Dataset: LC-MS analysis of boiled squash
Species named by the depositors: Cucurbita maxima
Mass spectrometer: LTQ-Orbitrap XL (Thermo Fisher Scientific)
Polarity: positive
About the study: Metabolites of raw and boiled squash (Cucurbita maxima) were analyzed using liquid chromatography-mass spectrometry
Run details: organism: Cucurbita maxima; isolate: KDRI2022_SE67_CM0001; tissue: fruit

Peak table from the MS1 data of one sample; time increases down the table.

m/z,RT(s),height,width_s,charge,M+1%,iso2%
724.355,1489,2.6e5,8,1,40,8
367.112,1489,7.3e4,9,2,28,-
646.307,1489,6.9e4,8,1,35,-
723.262,1489,6.4e4,9,1,31,-
372.645,1491,8.9e4,9,2,37,-
511.203,1491,7.5e4,9,1,32,-
717.253,1491,6.2e4,9,1,36,-
1287.572,1491,6.1e4,9,1,87,30
352.131,1491,6.1e4,9,2,35,-
235.174,1494,1.7e5,49,-,-,-
144.982,1495,4.4e5,137,-,-,-
677.282,1501,3.3e5,10,1,35,-
665.282,1501,2.9e5,9,1,39,6
349.201,1506,1.2e5,8,1,19,-
235.169,1506,7.7e4,36,-,-,-
645.255,1509,9.1e4,8,1,36,-
235.190,1512,1.1e5,34,1,9,-
144.982,1517,5.0e5,21,-,-,-
530.260,1517,2.4e5,8,1,31,-
351.180,1517,1.6e5,7,1,15,-
333.170,1517,1.6e5,7,1,18,-
388.139,1517,1.2e5,8,1,20,-
378.046,1517,6.0e4,24,-,-,-
442.265,1521,4.0e5,9,1,20,-
295.102,1521,8.9e4,9,-,-,-
447.220,1521,8.0e4,9,-,-,-
149.045,1521,7.4e4,12,-,-,-
465.187,1523,1.1e5,8,-,-,-
665.282,1524,2.5e5,9,1,31,6
235.191,1531,7.5e4,49,-,-,-
493.181,1533,1.0e5,9,-,-,-
443.191,1535,2.4e5,9,1,22,-
483.183,1535,1.2e5,10,-,-,-
249.060,1535,1.1e5,10,-,-,-
1040.513,1535,8.5e4,10,2,98,-
195.138,1535,8.2e4,9,-,-,-
536.270,1536,5.4e5,8,1,27,-
501.233,1536,2.9e5,8,1,25,-
519.243,1536,1.6e5,8,1,25,-
541.225,1536,7.1e4,8,-,-,-
307.102,1536,6.5e4,10,-,-,-
612.208,1538,8.1e4,921,1,32,-
179.064,1540,9.5e4,610,-,-,-
144.982,1541,5.3e5,17,-,-,-
356.207,1541,1.9e5,9,1,18,-
563.249,1543,5.8e5,9,1,35,5
545.238,1543,1.9e5,9,1,31,-
315.195,1543,1.4e5,7,1,17,-
603.241,1543,1.2e5,9,1,37,-
333.206,1543,1.2e5,9,1,24,-
626.317,1543,8.0e4,9,1,46,-
1100.542,1543,7.3e4,9,2,114,-
640.296,1543,6.8e4,9,-,-,-
651.223,1543,6.5e4,7,-,-,-
1189.533,1543,6.0e4,9,1,56,-
102.128,1547,1.6e5,126,-,-,-
659.271,1547,1.0e5,9,1,32,-
231.076,1547,7.9e4,9,-,-,-
466.264,1548,1.1e5,7,1,21,-
235.171,1548,8.4e4,44,-,-,-
534.936,1548,6.0e4,12,-,-,-
235.175,1550,2.4e5,71,-,-,-
235.175,1550,1.8e5,43,-,-,-
235.169,1553,8.4e4,48,1,16,-
469.207,1555,1.5e5,7,1,23,-
426.233,1555,1.5e5,9,1,16,-
391.196,1555,1.2e5,9,1,19,-
342.264,1557,1.7e5,9,1,20,-
368.191,1559,7.8e4,8,-,-,-
223.133,1560,6.5e4,12,-,-,-
163.133,1564,5.6e5,8,1,8,-
171.149,1565,5.9e5,199,-,-,-
634.343,1569,3.2e5,8,1,29,-
455.264,1569,1.2e5,8,1,22,-
179.064,1570,8.8e4,8,-,-,-
132.004,1572,3.4e5,143,-,-,-
146.980,1572,2.7e5,463,1,5,-
176.013,1572,6.9e4,221,-,-,-
599.233,1574,5.4e5,7,1,31,5
616.260,1574,3.4e5,7,1,23,4
182.985,1574,1.6e5,158,-,-,-
141.959,1575,1.3e5,146,-,-,-
290.075,1575,7.5e4,718,-,-,-
356.207,1575,6.5e4,9,-,-,-
477.212,1577,4.8e5,9,1,28,-
495.222,1577,3.6e5,9,1,25,-
441.191,1577,2.3e5,9,1,27,-
679.257,1577,1.7e5,9,1,33,-
393.154,1577,1.1e5,9,1,21,-
459.201,1577,1.1e5,9,1,31,-
702.333,1577,7.8e4,9,1,27,-
1138.549,1579,6.9e4,9,2,118,-
235.184,1582,2.5e5,20,-,-,-
651.302,1584,2.7e5,8,1,38,-
235.187,1584,1.2e5,12,1,12,-
199.029,1584,1.1e5,734,-,-,-
378.042,1584,9.4e4,10,-,-,-
498.223,1586,8.6e4,8,-,-,-
179.064,1586,7.7e4,12,-,-,-
442.264,1586,6.3e4,8,-,-,-
197.117,1587,1.6e5,10,1,10,-
110.020,1587,1.3e5,168,-,-,-
113.964,1587,1.0e5,108,-,-,-
235.169,1587,7.3e4,17,-,-,-
235.176,1589,1.6e5,32,-,-,-
179.064,1591,8.7e4,53,-,-,-
235.192,1592,7.3e4,48,-,-,-
419.441,1592,6.3e4,45,-,-,-
235.186,1594,1.5e5,40,-,-,-
558.585,1594,8.1e4,82,1,17,-
111.020,1596,6.7e4,89,-,-,-
651.302,1601,2.3e5,8,1,32,6
376.047,1606,7.3e4,17,-,-,-
645.256,1609,6.1e4,10,1,38,-
229.141,1612,2.1e5,11,1,10,-
235.169,1612,7.9e4,25,-,-,-
151.096,1612,7.3e4,13,-,-,-
371.149,1614,3.4e5,10,1,22,-
216.159,1614,2.9e5,10,1,11,-
198.149,1614,9.0e4,8,-,-,-
419.191,1614,7.2e4,62,-,-,-
235.192,1620,8.2e4,16,-,-,-
209.154,1622,3.8e5,10,1,16,-
365.196,1622,2.0e5,10,1,18,-
544.275,1622,1.1e5,10,1,29,-
378.045,1622,8.9e4,23,-,-,-
538.218,1624,2.4e5,8,1,29,-
235.168,1629,8.1e4,10,-,-,-
469.354,1631,1.5e5,1019,-,-,-
610.211,1632,8.2e4,737,-,-,-
649.287,1632,7.7e4,8,1,42,-
477.233,1634,7.6e4,8,1,24,-
341.138,1637,9.8e4,10,1,27,-
619.276,1639,1.5e5,15,1,30,-
132.004,1642,3.1e5,22,-,-,-
209.081,1642,1.8e5,12,1,10,-
281.117,1647,7.1e4,8,-,-,-
132.004,1652,3.5e5,12,-,-,-
179.070,1659,1.1e5,10,-,-,-
235.169,1659,7.4e4,25,-,-,-
266.196,1659,6.9e4,10,-,-,-
482.981,1659,6.7e4,199,1,21,-
173.030,1661,2.2e5,602,-,-,-
235.175,1661,1.7e5,32,-,-,-
235.187,1662,1.2e5,22,-,-,-
145.035,1672,8.6e4,401,-,-,-
132.004,1676,3.1e5,42,1,3,-
235.174,1677,1.7e5,18,-,-,-
235.175,1686,1.7e5,25,-,-,-
633.292,1687,3.3e5,12,1,35,7
337.128,1687,1.8e5,8,1,17,-
488.285,1687,8.8e4,10,1,24,-
372.165,1687,7.1e4,8,-,-,-
332.135,1694,6.3e4,10,1,17,-
144.982,1701,5.7e5,20,-,-,-
477.233,1701,8.9e4,10,1,17,-
255.065,1704,1.7e5,10,1,16,-
235.169,1704,8.7e4,20,-,-,-
132.004,1706,3.1e5,17,-,-,-
235.186,1711,2.2e5,42,-,-,-
235.169,1711,8.4e4,28,-,-,-
378.046,1711,7.1e4,28,-,-,-
144.982,1712,5.8e5,45,-,-,-
478.986,1712,9.7e4,510,1,19,-
480.984,1714,1.3e5,510,-,-,-
235.187,1717,1.4e5,10,-,-,-
282.021,1722,6.2e4,853,-,-,-
132.004,1724,3.2e5,63,-,-,-
247.133,1726,7.4e4,8,-,-,-
574.286,1739,1.7e5,8,1,26,-
477.212,1742,6.9e4,7,1,21,-
235.176,1749,2.2e5,63,-,-,-
179.064,1749,7.6e4,111,-,-,-
401.159,1752,1.5e5,10,1,22,-
419.170,1752,9.4e4,10,1,21,-
265.107,1752,9.0e4,10,-,-,-
144.982,1754,5.6e5,8,-,-,-
230.175,1757,2.7e5,10,1,12,-
235.170,1757,8.3e4,30,-,-,-
212.164,1757,6.1e4,10,-,-,-
235.175,1759,1.7e5,17,-,-,-
236.178,1759,1.4e5,647,-,-,-
235.169,1760,7.2e4,40,-,-,-
1321.321,1762,8.3e4,8,3,205,-
144.982,1767,5.6e5,26,-,-,-
235.175,1769,1.8e5,28,-,-,-
235.187,1769,1.4e5,33,-,-,-
637.225,1769,7.6e4,8,1,39,-
376.046,1774,7.9e4,7,-,-,-
209.154,1782,2.3e5,10,1,12,-
387.144,1784,7.4e4,10,1,30,-
551.853,1787,1.0e5,377,-,-,-
144.982,1790,5.0e5,10,-,-,-
144.982,1797,4.9e5,12,-,-,-
235.175,1797,2.0e5,33,-,-,-
380.041,1805,6.4e4,40,-,-,-
235.184,1818,2.9e5,20,-,-,-
376.045,1818,7.3e4,23,-,-,-
144.982,1823,5.9e5,28,-,-,-
132.004,1830,2.8e5,170,-,-,-
645.292,1830,9.4e4,10,1,30,-
225.148,1830,6.3e4,13,1,11,-
171.149,1833,5.2e5,102,-,-,-
158.003,1835,4.6e5,16,-,-,-
235.175,1839,1.9e5,29,-,-,-
333.206,1841,6.3e4,11,-,-,-
235.185,1846,2.2e5,80,-,-,-
179.064,1849,6.9e4,238,-,-,-
209.154,1852,1.1e5,11,1,15,-
191.143,1852,7.6e4,11,-,-,-
207.138,1857,7.7e4,11,1,12,-
235.176,1859,1.5e5,15,-,-,-
144.982,1865,4.8e5,10,-,-,-
235.170,1874,1.1e5,71,-,-,-
158.003,1887,3.6e5,8,-,-,-
812.991,1887,2.0e5,510,-,-,-
144.982,1890,5.4e5,23,-,-,-
158.003,1893,3.7e5,19,-,-,-
244.191,1896,4.9e5,10,1,14,-
226.180,1896,8.4e4,10,-,-,-
819.986,1898,8.6e4,481,-,-,-
146.980,1903,2.7e5,70,-,-,-
274.274,1908,1.2e5,8,1,13,-
158.003,1913,3.3e5,10,-,-,-
235.175,1913,2.1e5,47,-,-,-
144.982,1914,5.8e5,11,-,-,-
235.176,1914,2.3e5,48,-,-,-
365.196,1917,1.3e5,10,1,18,-
230.248,1917,8.0e4,10,-,-,-
534.936,1917,7.8e4,21,-,-,-
235.186,1922,2.1e5,8,-,-,-
235.190,1922,6.0e4,8,-,-,-
144.982,1930,5.6e5,11,-,-,-
814.988,1932,4.7e5,510,-,-,-
171.149,1932,4.7e5,32,-,-,-
158.003,1932,3.4e5,127,-,-,-
818.982,1932,2.5e5,483,-,-,-
820.979,1932,8.3e4,481,-,-,-
144.982,1935,5.3e5,13,-,-,-
235.175,1935,2.3e5,42,-,-,-
171.149,1951,4.6e5,47,-,-,-
816.985,1953,4.7e5,512,1,31,-
146.980,1953,2.8e5,26,-,-,-
535.270,1956,6.0e4,16,-,-,-
235.169,1964,8.7e4,26,1,15,-
235.191,1964,8.0e4,34,1,15,-
235.184,1969,4.6e5,10,-,-,-
376.046,1969,1.2e5,10,-,-,-
430.243,1971,8.6e4,11,1,25,-
214.180,1971,8.1e4,18,-,-,-
200.237,1979,1.2e5,10,-,-,-
477.321,1979,7.5e4,10,1,30,-
144.982,1980,5.5e5,18,-,-,-
541.615,1984,2.0e5,256,-,-,-
316.284,1987,3.0e5,8,1,20,-
235.184,1989,4.1e5,6,-,-,-
235.176,1989,2.2e5,8,-,-,-
378.042,1989,1.4e5,11,-,-,-
376.046,1989,9.7e4,10,1,16,-
810.438,1989,6.1e4,8,-,-,-
235.175,1990,2.7e5,53,-,-,-
284.018,1993,6.1e4,668,1,12,-
376.048,2000,7.1e4,24,-,-,-
1158.625,2002,7.1e4,24,-,-,-
1158.374,2005,8.0e4,16,2,70,-
144.982,2006,5.8e5,8,-,-,-
627.281,2006,1.5e5,9,1,42,-
813.994,2006,6.7e4,483,-,-,-
1158.124,2008,6.2e4,21,-,-,-
171.149,2017,4.7e5,400,-,-,-
376.047,2017,8.3e4,14,-,-,-
235.168,2017,8.0e4,19,1,16,-
235.169,2019,8.5e4,41,1,16,-
214.253,2020,4.7e5,10,1,13,-
1144.635,2024,1.4e5,41,2,75,-
1144.384,2024,1.0e5,43,2,114,-
235.185,2025,2.2e5,29,-,-,-
815.992,2025,1.4e5,510,-,-,-
880.901,2030,9.7e4,53,-,-,-
880.500,2032,1.1e5,35,1,21,-
258.206,2033,7.6e4,10,-,-,-
235.187,2037,1.4e5,8,-,-,-
1144.133,2037,6.0e4,26,-,-,-
880.700,2038,1.4e5,54,-,-,-
459.488,2038,9.4e4,8,1,38,-
881.101,2038,6.5e4,68,-,-,-
464.421,2040,1.9e5,11,1,32,-
856.454,2044,6.3e4,10,1,36,-
235.187,2049,1.4e5,17,-,-,-
228.269,2051,6.7e4,10,-,-,-
235.170,2052,1.2e5,5,-,-,-
235.192,2052,7.5e4,22,1,19,-
551.351,2054,1.6e5,424,1,27,-
889.502,2056,8.2e4,27,-,-,-
376.046,2056,7.7e4,12,-,-,-
235.176,2059,3.1e5,21,-,-,-
376.028,2059,8.4e4,19,-,-,-
889.101,2059,7.0e4,31,-,-,-
889.302,2060,8.5e4,23,1,13,-
269.093,2066,2.4e5,15,1,19,-
182.517,2066,1.3e5,19,-,-,-
195.044,2066,8.6e4,16,-,-,-
307.037,2068,2.2e5,16,1,18,9
268.073,2068,2.0e5,12,-,-,-
548.139,2068,1.0e5,9,2,94,-
369.005,2068,9.4e4,13,1,21,-
1111.125,2068,8.6e4,19,2,117,-
1100.624,2068,6.3e4,13,-,-,-
203.030,2068,6.2e4,19,-,-,-
564.114,2069,4.6e5,9,2,74,-
644.112,2069,4.2e5,12,1,36,103
314.138,2069,4.0e5,12,1,22,-
430.077,2069,3.2e5,10,2,59,-
556.128,2069,2.7e5,9,2,57,-
288.054,2069,1.6e5,12,2,51,-
422.091,2069,1.5e5,9,2,60,-
690.165,2069,1.4e5,7,2,82,-
648.106,2069,1.3e5,10,1,37,-
599.129,2069,1.2e5,10,1,28,-
270.076,2069,1.1e5,12,-,-,-
270.091,2069,1.0e5,12,-,-,-
376.000,2069,8.4e4,13,1,28,42
253.046,2069,7.6e4,6,1,25,-
599.076,2069,7.4e4,7,1,26,50
597.133,2069,6.4e4,9,-,-,-
296.040,2071,2.3e5,13,2,37,-
269.060,2072,1.4e5,12,-,-,-
269.099,2072,1.1e5,13,-,-,-
1111.375,2072,9.2e4,29,-,-,-
899.337,2073,6.3e4,27,1,56,-
235.187,2079,1.8e5,19,1,13,-
856.454,2083,8.8e4,9,1,31,-
889.302,2089,1.1e5,55,-,-,-
889.703,2090,7.7e4,47,-,-,-
889.502,2092,1.1e5,46,-,-,-
889.101,2094,9.5e4,42,-,-,-
349.201,2097,2.2e5,11,1,21,-
235.175,2101,2.5e5,33,-,-,-
247.093,2101,1.5e5,17,1,10,7
1020.089,2103,6.9e4,46,-,-,-
1020.340,2108,8.4e4,40,-,-,-
1020.590,2108,6.9e4,68,-,-,-
235.184,2114,3.4e5,18,-,-,-
378.044,2114,1.4e5,19,-,-,-
376.046,2114,8.7e4,57,-,-,-
380.041,2116,6.7e4,336,-,-,-
818.982,2117,2.3e5,119,-,-,-
814.988,2119,4.3e5,121,1,30,96
235.176,2119,3.4e5,19,-,-,-
235.175,2119,2.5e5,35,-,-,-
1146.755,2119,2.1e5,119,1,56,23
235.170,2121,1.0e5,16,-,-,-
376.029,2121,6.4e4,22,-,-,-
199.133,2122,3.2e5,10,1,9,-
181.122,2124,8.0e4,13,-,-,-
223.064,2132,1.6e5,16,-,-,-
583.415,2132,6.8e4,67,1,42,-
228.196,2135,1.3e5,19,1,15,-
110.020,2137,6.9e4,276,-,-,-
235.175,2143,2.1e5,30,-,-,-
328.285,2146,2.1e5,8,1,16,-
235.168,2146,9.2e4,37,-,-,-
235.188,2149,1.2e5,26,-,-,-
144.982,2157,5.6e5,8,-,-,-
378.047,2159,7.7e4,14,-,-,-
819.986,2162,7.2e4,119,-,-,-
235.175,2175,2.7e5,29,-,-,-
376.030,2175,6.7e4,19,-,-,-
376.027,2176,6.3e4,46,-,-,-
694.401,2178,1.5e5,10,1,31,-
699.356,2178,7.5e4,10,1,40,-
235.185,2180,3.3e5,22,1,13,-
677.374,2180,8.4e4,8,1,33,-
497.311,2180,6.7e4,8,1,26,-
376.046,2181,9.0e4,18,-,-,-
812.991,2184,1.7e5,119,-,-,-
378.044,2184,1.4e5,19,-,-,-
378.047,2184,6.9e4,14,-,-,-
235.186,2188,2.0e5,38,-,-,-
235.191,2189,8.9e4,32,1,13,-
858.470,2194,8.8e4,10,1,41,-
404.207,2199,4.7e5,11,1,24,-
432.238,2199,3.8e5,11,1,26,-
425.136,2199,3.2e5,13,1,25,6
811.310,2199,1.6e5,10,1,41,-
795.335,2199,9.6e4,10,1,42,-
995.454,2199,8.9e4,10,1,49,20
173.154,2200,2.4e5,21,-,-,-
376.048,2202,6.5e4,49,-,-,-
287.162,2204,7.6e4,22,1,19,-
1092.318,2208,1.4e5,16,2,74,-
1092.067,2208,1.1e5,14,2,122,-
302.305,2210,6.8e4,10,1,17,-
1455.420,2210,6.6e4,14,3,244,-
283.096,2213,2.4e5,11,1,16,-
534.936,2213,8.7e4,44,3,82,-
158.154,2215,3.2e5,14,1,8,-
694.401,2219,1.4e5,11,1,37,12
699.356,2219,1.3e5,10,1,27,-
677.374,2219,1.0e5,10,1,29,-
